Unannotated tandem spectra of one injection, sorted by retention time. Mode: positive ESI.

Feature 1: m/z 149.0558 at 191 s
149.059 <100.0>
105.033 <8.9>
133.969 <5.5>
132.002 <5.4>
86.002 <5.2>
127.018 <5.0>
131.105 <4.5>
97.023 <4.3>
104.008 <4.1>
95.050 <3.8>

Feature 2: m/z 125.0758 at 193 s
84.961 <100.0>
102.964 <27.6>
115.029 <25.0>

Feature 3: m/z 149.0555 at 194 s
105.035 <100.0>
136.995 <29.9>
132.932 <24.8>
125.002 <23.9>
84.963 <23.1>
85.050 <23.1>
121.075 <18.8>
132.002 <18.8>
140.952 <17.9>
104.999 <16.2>

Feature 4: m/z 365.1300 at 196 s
136.066 <100.0>
87.046 <62.5>
258.006 <62.5>
328.928 <58.9>
363.181 <58.9>
305.136 <57.2>
331.239 <57.2>
85.101 <48.2>
139.001 <46.4>
309.037 <46.4>

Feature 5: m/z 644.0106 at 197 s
644.017 <100.0>
292.114 <15.5>
494.010 <11.5>
290.904 <10.8>
402.020 <10.8>
372.161 <10.5>
342.925 <10.2>
501.013 <9.6>
613.814 <9.3>
149.032 <9.0>

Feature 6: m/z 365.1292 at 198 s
129.096 <100.0>
192.070 <97.0>
213.938 <87.9>
249.909 <84.9>
289.148 <84.9>
337.198 <84.9>
269.920 <81.8>
311.121 <72.7>
209.118 <69.7>
207.099 <66.7>

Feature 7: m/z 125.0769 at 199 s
84.962 <100.0>
125.081 <86.5>
84.980 <29.2>

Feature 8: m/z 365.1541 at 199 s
333.909 <100.0>
284.884 <97.3>
303.132 <94.7>
339.227 <94.7>
310.009 <86.8>
309.113 <84.2>
361.875 <84.2>
342.896 <78.9>
293.152 <76.3>
261.132 <73.7>

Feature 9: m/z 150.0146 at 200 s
105.032 <100.0>
122.021 <53.3>
119.134 <26.7>
99.004 <20.0>
137.049 <18.5>
140.997 <15.5>
82.015 <14.8>
132.003 <14.8>
146.027 <13.3>
123.155 <12.6>

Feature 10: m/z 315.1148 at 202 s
149.060 <100.0>
150.062 <15.0>
105.032 <11.4>
249.907 <3.7>
290.293 <3.4>
149.036 <2.9>
129.102 <2.5>
119.038 <2.5>
211.028 <2.5>
86.096 <2.4>

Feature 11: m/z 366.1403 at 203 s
366.145 <100.0>
299.997 <55.1>
210.984 <50.7>
175.114 <44.9>
248.972 <44.9>
258.872 <44.9>
318.923 <43.5>
117.093 <40.6>
221.000 <37.7>
129.096 <36.2>

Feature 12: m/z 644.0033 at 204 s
387.691 <100.0>
348.983 <94.6>
274.928 <86.5>
540.841 <78.4>
164.997 <75.7>
486.847 <75.7>
585.900 <75.7>
622.968 <75.7>
358.918 <73.0>
244.887 <70.3>

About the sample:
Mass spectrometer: impact
Method: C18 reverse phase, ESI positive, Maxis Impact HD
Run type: blank
Study: Malawi Legume Study
Accession: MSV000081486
